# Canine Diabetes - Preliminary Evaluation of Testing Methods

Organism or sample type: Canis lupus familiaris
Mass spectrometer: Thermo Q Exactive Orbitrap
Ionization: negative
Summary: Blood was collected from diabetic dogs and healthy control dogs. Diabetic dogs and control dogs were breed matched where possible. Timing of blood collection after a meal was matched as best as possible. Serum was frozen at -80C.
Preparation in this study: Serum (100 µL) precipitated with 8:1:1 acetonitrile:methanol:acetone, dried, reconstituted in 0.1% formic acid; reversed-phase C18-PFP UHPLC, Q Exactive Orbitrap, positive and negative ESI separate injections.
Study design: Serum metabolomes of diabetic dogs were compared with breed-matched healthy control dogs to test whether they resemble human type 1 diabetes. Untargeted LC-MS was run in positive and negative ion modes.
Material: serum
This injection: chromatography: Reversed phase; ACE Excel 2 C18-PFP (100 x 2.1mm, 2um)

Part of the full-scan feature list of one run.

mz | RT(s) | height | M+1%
324.0724 | 443 | 1.8e5 | -
212.0015 | 443 | 1.5e5 | -
173.2259 | 443 | 1.2e5 | -
134.0361 | 443 | 8.7e4 | -
125.0357 | 444 | 2.5e5 | -
140.0466 | 444 | 1.3e5 | -
127.0514 | 444 | 1.1e5 | -
175.0609 | 444 | 6.6e5 | -
173.0504 | 444 | 2.6e5 | -
230.0491 | 444 | 1.5e5 | -
278.1150 | 444 | 8.3e4 | -
188.0724 | 445 | 9.5e4 | -
325.0357 | 445 | 9.0e4 | -
365.1353 | 445 | 8.6e4 | -
292.9406 | 445 | 2.2e5 | -
270.9581 | 445 | 1.8e5 | -
187.8614 | 445 | 9.5e4 | -
230.9966 | 445 | 3.2e5 | 10
433.9985 | 445 | 2.5e5 | 19
208.9369 | 445 | 1.4e5 | -
306.0052 | 445 | 5.6e5 | 13
164.9476 | 445 | 3.9e5 | -
194.9278 | 445 | 2.3e5 | -
367.9756 | 445 | 1.8e5 | -
216.9091 | 445 | 1.4e5 | -
295.9764 | 445 | 1.3e5 | -
335.9846 | 445 | 1.2e5 | -
163.8402 | 445 | 9.7e4 | -
190.0545 | 445 | 2.3e5 | -
226.9179 | 445 | 1.8e5 | -
98.9556 | 445 | 1.8e5 | -
170.8331 | 445 | 1.2e5 | -
345.1608 | 445 | 8.6e4 | 27
186.9290 | 445 | 8.3e4 | -
262.1379 | 446 | 8.7e4 | -
197.0430 | 446 | 4.8e5 | 6
332.1502 | 446 | 3.7e5 | 21
259.0133 | 446 | 1.6e5 | -
187.0146 | 446 | 9.3e4 | -
110.0247 | 446 | 1.0e5 | -
261.1342 | 447 | 5.8e5 | -
200.0720 | 447 | 1.8e5 | -
217.0175 | 447 | 3.0e5 | 8
151.0401 | 447 | 2.9e5 | -
305.9631 | 447 | 1.3e5 | -
229.1556 | 447 | 1.6e5 | 13
158.9786 | 447 | 1.5e5 | -
221.0931 | 447 | 1.5e5 | 16
203.9969 | 447 | 1.1e5 | -
239.0093 | 448 | 2.1e5 | -
311.0085 | 448 | 2.0e5 | 12
230.1033 | 448 | 3.0e5 | 11
317.0252 | 448 | 1.1e5 | -
178.9490 | 448 | 9.4e4 | -
167.0385 | 449 | 1.0e5 | -
202.1084 | 449 | 9.3e4 | -
304.9140 | 450 | 1.0e5 | -
96.9693 | 450 | 4.8e5 | -
190.9284 | 450 | 4.4e5 | -
242.9433 | 450 | 4.4e5 | -
146.9386 | 450 | 3.1e5 | -
166.9242 | 450 | 1.7e5 | -
232.9144 | 450 | 8.7e4 | -
180.8998 | 450 | 8.3e4 | -
164.9273 | 450 | 5.6e5 | -
144.0456 | 450 | 1.7e5 | -
75.0082 | 451 | 1.1e5 | -
227.1037 | 451 | 6.4e5 | 10
262.0719 | 451 | 5.9e5 | 15
435.1561 | 451 | 2.3e5 | 24
174.0924 | 451 | 2.1e5 | 13
310.9310 | 451 | 8.3e4 | -
172.0769 | 451 | 6.8e5 | 14
242.0495 | 451 | 6.3e5 | 11
284.0539 | 451 | 2.7e5 | -
411.1268 | 451 | 1.5e5 | 18
248.9603 | 452 | 1.2e5 | -
230.9967 | 452 | 3.6e5 | 10
208.0615 | 452 | 3.4e5 | 14
423.0868 | 452 | 9.6e4 | 23
152.9786 | 453 | 2.3e5 | -
297.9130 | 453 | 5.7e5 | 14
173.0488 | 453 | 2.9e5 | -
178.9773 | 453 | 9.8e4 | -
180.9733 | 454 | 4.2e5 | 4
157.0506 | 454 | 4.1e5 | 8
130.0663 | 454 | 3.4e5 | -
241.0357 | 454 | 3.2e5 | -
301.9982 | 454 | 2.4e5 | -
172.0981 | 454 | 1.5e5 | -
286.0336 | 454 | 1.3e5 | 12
369.0856 | 454 | 1.1e5 | 38
128.0507 | 454 | 1.1e5 | -
169.0508 | 454 | 9.3e4 | -
217.0618 | 454 | 9.1e4 | 19
303.0052 | 454 | 8.6e4 | -
154.9743 | 454 | 8.5e4 | -
164.8362 | 454 | 3.3e5 | -
242.0430 | 454 | 2.3e5 | 12
230.9565 | 454 | 8.6e4 | -
